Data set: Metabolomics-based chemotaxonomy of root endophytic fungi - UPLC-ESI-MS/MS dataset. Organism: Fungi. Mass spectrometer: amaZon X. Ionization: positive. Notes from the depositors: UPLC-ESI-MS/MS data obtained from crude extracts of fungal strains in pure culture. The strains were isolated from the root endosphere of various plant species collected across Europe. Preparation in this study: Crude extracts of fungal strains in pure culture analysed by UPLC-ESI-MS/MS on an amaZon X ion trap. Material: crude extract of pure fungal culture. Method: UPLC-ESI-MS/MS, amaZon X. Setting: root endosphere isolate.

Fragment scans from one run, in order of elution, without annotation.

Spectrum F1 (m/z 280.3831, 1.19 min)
top: m/z 180.029 / 208.050
mid: m/z 153.036 / 159.122 / 161.024 / 176.037 / 181.068 / 182.035 / 187.059 / 192.111 / 202.070 / 205.038 / 209.034 / 220.047 / 248.109 / 249.079 / 252.101 / 262.066
low: m/z 145.078 / 178.057 / 231.049 / 263.076

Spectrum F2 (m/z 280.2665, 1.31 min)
top: m/z 208.032
high: m/z 180.039
mid: m/z 152.999 / 159.063 / 163.076 / 176.065 / 177.079 / 178.080 / 179.062 / 182.075 / 187.103 / 189.063 / 191.019 / 192.052 / 202.036 / 205.035 / 207.113 / 209.044 / 220.042 / 249.069 / 262.050
low: m/z 252.096

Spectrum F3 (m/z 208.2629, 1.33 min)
top: m/z 148.040 / 175.969
high: m/z 133.080 / 147.042 / 157.986 / 161.048 / 189.079
mid: m/z 103.048 / 121.051 / 122.959 / 131.062 / 149.046 / 150.988 / 158.902 / 164.941 / 171.006 / 177.053 / 178.023 / 178.960 / 182.834 / 188.116

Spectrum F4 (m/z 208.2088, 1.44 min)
top: m/z 176.032
high: m/z 148.053 / 189.111
mid: m/z 121.092 / 133.104 / 153.147 / 158.070 / 161.048 / 162.127 / 164.039 / 178.015 / 179.049 / 188.053 / 189.982
low: m/z 108.113 / 134.021 / 135.001 / 147.011 / 150.865 / 170.991 / 191.897 / 193.927

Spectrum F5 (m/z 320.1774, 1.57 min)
top: m/z 290.031 / 302.060
high: m/z 272.041
mid: m/z 161.968 / 190.032 / 191.979 / 201.026 / 218.126 / 248.096 / 271.044 / 273.091 / 283.052 / 288.092 / 291.105 / 300.006 / 301.083 / 303.079
low: m/z 178.105 / 266.951 / 297.979 / 317.135 / 318.355

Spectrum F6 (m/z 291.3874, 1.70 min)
top: m/z 231.016 / 263.041 / 273.050
high: m/z 123.068 / 192.968 / 195.001 / 245.056
mid: m/z 151.064 / 166.978 / 181.025 / 188.950 / 198.993 / 203.025 / 213.064 / 227.071 / 229.100 / 247.040 / 255.093 / 259.072 / 271.183 / 272.018 / 274.028

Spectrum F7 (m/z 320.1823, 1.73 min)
top: m/z 290.086
high: m/z 302.031
mid: m/z 162.053 / 190.044 / 197.008 / 231.975 / 258.979 / 268.993 / 270.994 / 272.072 / 283.142 / 287.073 / 291.054 / 295.961 / 297.150 / 297.772 / 298.027 / 300.120 / 300.990 / 301.216 / 303.060
low: m/z 160.963

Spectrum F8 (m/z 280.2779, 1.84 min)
top: m/z 180.042
mid: m/z 182.075 / 205.004 / 208.053
low: m/z 119.945 / 135.970 / 147.996 / 149.038 / 153.017 / 154.009 / 159.093 / 161.057 / 178.018 / 179.047 / 187.007 / 202.043 / 230.020 / 231.042 / 249.119 / 252.092 / 262.173 / 263.007

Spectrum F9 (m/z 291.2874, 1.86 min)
top: m/z 273.041
high: m/z 123.102 / 192.996 / 194.951 / 272.022
mid: m/z 166.987 / 168.994 / 204.984 / 212.995 / 221.026 / 227.065 / 228.991 / 230.977 / 240.055 / 245.054 / 247.101 / 249.092 / 254.953 / 261.160 / 262.960 / 271.114 / 274.083

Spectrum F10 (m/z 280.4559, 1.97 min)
top: m/z 180.049
mid: m/z 153.030 / 182.045 / 205.022 / 208.058 / 249.028 / 252.145 / 261.034 / 263.133
low: m/z 120.032 / 137.042 / 148.043 / 154.044 / 179.097 / 202.082 / 207.087 / 220.071 / 230.039 / 231.011 / 237.953 / 248.111 / 262.104

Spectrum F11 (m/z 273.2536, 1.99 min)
top: m/z 245.085 / 255.093
high: m/z 158.991 / 175.055 / 192.992 / 199.092 / 227.101 / 254.158 / 256.135
mid: m/z 148.993 / 174.045 / 187.022 / 197.036 / 200.095 / 202.119 / 203.033 / 204.988 / 214.989 / 224.978 / 229.062 / 230.921 / 252.915

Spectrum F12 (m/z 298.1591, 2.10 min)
top: m/z 180.049 / 280.072
mid: m/z 278.127 / 279.128
low: m/z 120.132 / 135.982 / 147.984 / 153.058 / 177.048 / 182.053 / 246.118 / 250.078 / 250.999 / 252.017 / 259.991 / 264.070 / 273.960 / 279.337 / 280.903 / 281.129

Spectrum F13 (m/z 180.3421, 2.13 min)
top: m/z 135.017 / 147.990 / 152.943 / 156.020 / 159.996 / 161.951 / 164.046
high: m/z 111.991 / 160.989

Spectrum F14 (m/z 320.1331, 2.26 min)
top: m/z 290.063 / 301.061
high: m/z 161.975 / 302.130
mid: m/z 190.104 / 192.054 / 221.029 / 269.981 / 273.871 / 277.008 / 283.151 / 284.066 / 285.772 / 289.007 / 291.126 / 296.892 / 297.889 / 298.897 / 300.140 / 303.048 / 303.982 / 316.147

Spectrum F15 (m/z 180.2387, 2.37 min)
top: m/z 152.918 / 155.869 / 159.905 / 160.847 / 167.897
high: m/z 119.983 / 150.147 / 151.116 / 153.057 / 158.947 / 160.091 / 165.022 / 170.959
mid: m/z 176.866

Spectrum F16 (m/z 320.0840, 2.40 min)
top: m/z 290.082
high: m/z 162.044 / 272.050 / 283.042 / 300.025 / 300.989 / 302.031
mid: m/z 213.962 / 218.981 / 231.070 / 268.911 / 275.945 / 286.967 / 289.082 / 291.076 / 295.005 / 296.083 / 296.913 / 297.835 / 300.228 / 301.153 / 317.953

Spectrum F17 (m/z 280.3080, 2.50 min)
top: m/z 180.039
high: m/z 177.064 / 179.026 / 187.028 / 202.033 / 205.022 / 208.064
mid: m/z 151.040 / 153.048 / 159.047 / 161.054 / 162.999 / 164.065 / 178.086 / 182.010 / 191.046 / 192.024 / 220.024 / 231.013 / 248.025 / 249.108 / 262.077

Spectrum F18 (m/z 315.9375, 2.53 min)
top: m/z 102.084
mid: m/z 123.073 / 128.069 / 184.114 / 255.054 / 296.323 / 297.063 / 297.355 / 301.988
low: m/z 103.118 / 167.210 / 227.928 / 252.084 / 263.928 / 270.961 / 272.280 / 279.053 / 281.969 / 283.033 / 286.002 / 298.936 / 313.969

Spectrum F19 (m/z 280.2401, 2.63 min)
top: m/z 179.078 / 180.036 / 205.030
high: m/z 159.052 / 177.084 / 187.046 / 191.065 / 202.025 / 208.073 / 220.025
mid: m/z 131.101 / 161.068 / 163.056 / 164.069 / 169.041 / 178.061 / 182.045 / 192.014 / 248.030 / 249.068 / 262.050 / 263.050

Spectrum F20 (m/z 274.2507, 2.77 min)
top: m/z 242.023
mid: m/z 243.030 / 256.030
low: m/z 181.017 / 182.899 / 204.989 / 214.939 / 241.004 / 253.948 / 255.034 / 257.033

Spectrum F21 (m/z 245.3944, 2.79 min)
top: m/z 120.070 / 217.109
mid: m/z 135.967 / 159.053 / 183.075 / 183.991 / 184.928 / 186.149 / 199.031 / 199.954 / 200.804 / 202.095 / 215.111 / 215.897 / 220.959 / 223.866 / 225.077 / 225.783 / 226.106 / 226.991 / 228.941 / 230.866

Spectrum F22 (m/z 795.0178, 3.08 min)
top: m/z 548.025
high: m/z 530.035 / 549.043
mid: m/z 502.068 / 520.042 / 546.043
low: m/z 451.044 / 461.050 / 474.074 / 478.023 / 487.051 / 492.078 / 512.076 / 521.015 / 530.993 / 547.108 / 568.990 / 569.340 / 571.885 / 572.920 / 632.372 / 633.122

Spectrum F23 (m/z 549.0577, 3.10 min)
top: m/z 439.059
high: m/z 438.049 / 440.039 / 531.012
mid: m/z 437.074 / 520.017 / 520.952 / 529.996 / 532.020
low: m/z 319.946 / 410.961 / 413.029 / 432.977 / 441.077 / 452.087 / 477.101 / 478.046 / 503.014 / 505.006 / 513.005 / 521.090 / 522.034

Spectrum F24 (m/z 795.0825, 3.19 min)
top: m/z 548.028
high: m/z 549.017
mid: m/z 502.042 / 513.061 / 513.977 / 520.038 / 529.997 / 531.047 / 546.098
low: m/z 451.078 / 479.056 / 487.033 / 495.971 / 505.032 / 518.978 / 533.046 / 547.088 / 568.352 / 568.750 / 569.127 / 570.326 / 632.875

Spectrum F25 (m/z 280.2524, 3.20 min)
top: m/z 187.035 / 205.026 / 208.062
high: m/z 161.035 / 176.070 / 177.053 / 178.044 / 179.007 / 180.051 / 202.064
mid: m/z 148.071 / 159.088 / 163.082 / 186.081 / 191.033 / 204.081 / 209.067 / 220.040 / 231.037 / 247.974 / 249.052 / 262.056

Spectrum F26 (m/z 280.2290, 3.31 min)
top: m/z 208.063
high: m/z 161.059 / 177.042 / 180.045 / 187.045 / 202.050 / 205.045 / 248.049
mid: m/z 159.070 / 163.077 / 176.073 / 178.064 / 179.061 / 186.082 / 191.025 / 192.064 / 204.091 / 209.026 / 220.050 / 231.012 / 249.066 / 262.039

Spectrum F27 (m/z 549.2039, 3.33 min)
top: m/z 438.013 / 439.029 / 531.006
high: m/z 440.046 / 530.002
mid: m/z 320.030 / 411.036 / 419.967 / 441.008 / 452.009 / 474.522 / 488.051 / 489.027 / 502.034 / 503.136 / 504.143 / 505.035 / 511.980 / 513.040 / 520.007 / 521.047 / 532.032

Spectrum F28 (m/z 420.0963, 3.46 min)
top: m/z 330.001 / 346.960 / 364.964 / 365.405 / 379.010 / 400.128
high: m/z 267.931 / 294.971 / 300.939 / 317.965 / 319.004 / 347.929 / 366.013 / 366.390 / 378.320 / 378.714 / 397.947 / 401.074 / 402.138
mid: m/z 275.978 / 307.920 / 377.934

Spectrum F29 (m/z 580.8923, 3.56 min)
top: m/z 302.006
mid: m/z 272.020 / 303.042 / 548.984
low: m/z 170.928 / 254.067 / 270.002 / 271.040 / 273.043 / 348.107 / 360.959 / 439.096 / 439.672 / 440.056 / 519.741 / 521.053 / 524.457 / 548.004 / 550.009 / 569.317 / 569.682 / 570.569

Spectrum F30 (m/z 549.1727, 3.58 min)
top: m/z 438.045 / 439.042
high: m/z 531.037
mid: m/z 410.951 / 440.032 / 488.043 / 503.019 / 504.022 / 506.083 / 520.018 / 521.043 / 532.024
low: m/z 319.951 / 412.983 / 437.089 / 441.055 / 452.068 / 473.831 / 477.025 / 493.119 / 513.046 / 521.987
